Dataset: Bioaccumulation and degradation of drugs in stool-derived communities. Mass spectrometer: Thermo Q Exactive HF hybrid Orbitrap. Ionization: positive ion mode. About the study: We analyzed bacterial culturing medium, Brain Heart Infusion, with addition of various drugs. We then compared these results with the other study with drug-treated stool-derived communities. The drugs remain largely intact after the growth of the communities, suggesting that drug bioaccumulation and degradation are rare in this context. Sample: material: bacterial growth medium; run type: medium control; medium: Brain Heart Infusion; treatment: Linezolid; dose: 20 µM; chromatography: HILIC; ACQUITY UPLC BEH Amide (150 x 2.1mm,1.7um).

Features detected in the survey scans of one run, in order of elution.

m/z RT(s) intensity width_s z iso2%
138.1028 119 7.8e5 2 - -
147.0554 119 7.3e5 3 - -
376.2102 119 5.1e5 2 - -
246.1336 119 4.2e5 7 - -
130.5143 119 3.8e5 2 - -
129.6821 119 3.5e5 2 - -
366.2368 119 3.4e5 3 - -
285.1347 119 4.3e6 2 - -
131.0948 119 2.8e6 2 - -
127.0729 119 2.3e6 2 - -
441.3075 119 2.0e6 5 - -
303.1341 119 1.2e6 2 - -
299.1967 119 1.1e6 4 - -
473.3451 119 8.4e5 2 - -
148.1082 119 4.2e5 5 - -
63.0377 119 3.7e5 2 - -
231.1451 119 3.6e5 2 - -
235.1078 119 3.3e5 4 - -
746.4201 120 4.4e6 2 1 10
252.1475 120 2.8e6 2 - -
62.7869 120 2.6e6 2 - -
264.1709 120 2.2e6 3 1 -
62.7880 120 1.9e6 2 - -
594.3980 120 1.9e6 2 1 -
169.0609 120 1.8e6 2 - -
186.0874 120 1.7e6 2 - -
625.3673 120 1.1e6 2 - -
100.0509 120 9.6e5 2 - -
110.0715 120 9.0e5 2 - -
351.0752 120 8.3e5 2 - -
626.3680 120 8.1e5 2 - -
273.1325 120 7.1e5 2 - -
137.1415 120 4.5e5 2 - -
839.5230 120 4.4e5 3 1 -
189.1023 120 4.1e5 2 - -
184.1445 120 3.9e5 4 - -
223.1555 120 3.7e5 4 - -
243.0979 120 3.6e5 2 - -
219.1242 120 3.4e5 2 - -
231.1130 120 1.7e6 2 - -
370.2086 120 1.7e6 2 1 -
273.1600 120 1.0e6 2 - -
99.0556 120 8.4e5 2 - -
252.1697 120 8.1e5 3 - -
534.2332 120 5.4e5 3 - -
291.1163 120 4.2e5 2 - -
81.0452 120 4.1e5 2 - -
172.0718 120 3.5e5 2 - -
92.0373 120 3.3e5 15 - -
518.2589 121 1.6e6 3 1 -
333.1812 121 1.2e6 2 - -
196.0969 121 1.1e6 2 - -
198.1603 121 5.4e5 3 - -
541.3347 121 5.3e5 3 - -
128.0708 121 5.3e5 15 - -
271.1443 121 5.1e5 2 - -
871.4935 121 4.8e5 3 - -
550.1968 121 4.8e5 2 - -
390.2237 121 4.6e5 5 - -
553.3792 121 4.3e5 7 - -
282.1337 121 4.1e5 3 - -
124.0673 121 3.7e5 4 - -
199.1190 121 3.4e5 2 - -
740.4561 121 3.9e6 2 1 11
200.1031 121 3.5e6 2 1 -
247.1191 121 2.0e6 2 1 -
362.1937 121 2.0e6 3 1 -
627.3176 121 1.8e6 2 1 -
239.1392 121 1.6e6 3 1 -
210.1126 121 1.4e6 3 - -
671.4124 121 1.1e6 2 1 -
554.3304 121 9.1e5 5 - -
310.1877 121 9.1e5 2 - -
429.3073 121 8.3e5 3 - -
116.1073 121 8.2e5 3 - -
572.3451 121 8.2e5 3 - -
588.4336 121 7.4e5 2 - -
221.1286 121 6.6e5 4 - -
217.1296 121 6.1e5 2 - -
366.2249 121 6.1e5 2 - -
470.2614 121 5.9e5 3 - -
148.0605 121 4.3e5 5 - -
612.3505 121 3.9e5 2 - -
285.1249 121 3.4e5 4 - -
223.0939 121 4.1e6 2 - -
419.2153 121 3.0e6 2 - -
233.0592 121 6.0e5 5 - -
489.3652 122 4.1e6 2 1 -
216.0981 122 2.2e6 5 - -
61.2959 122 1.9e6 3 - -
163.1231 122 1.4e6 3 - -
61.2969 122 1.3e6 3 - -
246.1835 122 1.1e6 3 - -
328.1659 122 1.1e6 3 - -
127.0868 122 9.8e5 3 - -
561.3133 122 7.9e5 3 1 -
267.1688 122 7.6e5 3 - -
158.0813 122 7.6e5 6 - -
120.0658 122 7.5e5 18 - -
345.1110 122 6.8e5 3 - -
199.0715 122 5.8e5 4 - -
60.0579 122 5.7e5 3 - -
113.0479 122 5.5e5 2 - -
692.3982 122 5.4e5 3 1 -
207.1130 122 5.3e5 5 - -
717.4561 122 4.4e5 2 - -
152.0707 122 4.2e5 3 - -
241.1006 122 3.4e5 5 - -
283.1654 122 3.4e5 4 - -
170.1039 122 3.3e5 2 - -
303.2393 122 4.0e6 2 1 -
452.2509 122 2.2e6 5 1 -
318.1381 122 1.5e6 5 - -
374.1713 122 1.3e6 3 1 -
531.3296 122 1.2e6 2 1 -
327.2392 122 1.0e6 2 - -
287.1426 122 9.1e5 3 - -
584.3198 122 8.6e5 2 1 -
644.4137 122 8.2e5 2 - -
491.2868 122 7.4e5 5 1 -
166.1340 122 7.2e5 5 - -
445.7466 122 6.7e5 4 - -
137.0711 122 6.6e5 2 - -
408.2496 122 5.8e5 5 - -
240.1020 122 5.5e5 3 - -
259.1291 122 5.4e5 3 - -
301.1551 122 5.4e5 2 - -
434.2772 122 5.4e5 2 - -
400.2922 122 4.9e5 8 - -
165.1136 122 4.6e5 3 - -
118.3172 122 4.3e5 2 - -
417.2500 122 4.2e5 5 - -
289.2233 122 4.1e5 2 - -
102.0553 122 3.7e5 24 - -
410.2106 122 3.3e5 4 - -
228.1708 123 1.5e6 2 - -
540.3762 123 1.1e6 2 1 -
348.1557 123 8.6e5 2 - -
332.2083 123 7.2e5 2 - -
244.0972 123 6.2e5 2 - -
228.1231 123 3.9e5 3 - -
322.7105 123 3.7e5 2 - -
98.8299 123 3.7e5 4 - -
168.0657 123 3.4e5 1 - -
436.2923 123 3.4e5 2 - -
378.2392 123 3.1e6 3 1 -
401.2762 123 9.5e5 3 1 -
496.3242 123 7.9e5 3 1 -
101.0713 123 7.0e5 6 - -
523.3610 123 4.9e5 2 - -
249.0907 124 1.4e6 2 - -
445.2447 124 1.1e6 4 - -
208.1082 124 4.0e5 2 - -
225.1600 124 3.9e5 2 - -
172.1445 124 3.2e5 2 - -
211.1443 124 3.0e6 2 1 -
268.1294 124 2.3e6 2 1 -
131.1181 124 2.0e6 4 - -
498.3290 124 1.9e6 2 1 -
232.1183 124 1.4e6 3 - -
228.0980 124 6.8e5 2 - -
392.1818 124 6.2e5 2 - -
678.4190 124 5.7e5 2 - -
324.1455 124 5.7e5 2 - -
301.2489 124 5.2e5 2 - -
684.3722 124 5.1e5 2 - -
435.2606 124 4.8e5 3 - -
240.1232 124 4.5e5 2 - -
126.0664 124 4.0e5 2 - -
292.1769 124 3.7e5 3 - -
141.0660 124 3.3e5 3 - -
252.1091 124 3.3e5 2 - -
194.0926 124 4.6e6 2 1 -
171.1129 124 3.3e6 2 1 -
140.0707 124 2.9e6 2 1 -
113.0712 124 1.8e6 2 - -
174.1239 124 1.5e6 2 - -
282.1926 124 1.4e6 2 - -
155.1180 124 1.3e6 2 - -
151.0867 124 1.2e6 2 - -
415.2919 124 9.7e5 4 1 -
359.2080 124 7.8e5 2 - -
185.1286 124 6.9e5 3 - -
154.1089 124 6.1e5 2 - -
273.1446 124 5.4e5 3 - -
157.0973 124 4.8e5 3 - -
411.2242 124 4.5e5 3 - -
243.0801 124 4.2e5 4 - -
174.1126 124 4.1e5 3 - -
316.1870 124 3.5e5 5 - -
635.3290 124 3.5e5 2 - -
296.1972 124 3.4e5 6 - -
436.2194 124 3.4e5 2 - -
149.1075 124 3.3e5 3 - -
210.1126 125 1.7e6 3 - -
239.0851 125 1.5e6 3 - -
172.0969 125 1.4e6 3 - -
238.1189 125 8.6e5 3 - -
414.2238 125 8.3e5 3 - -
270.2178 125 8.2e5 3 - -
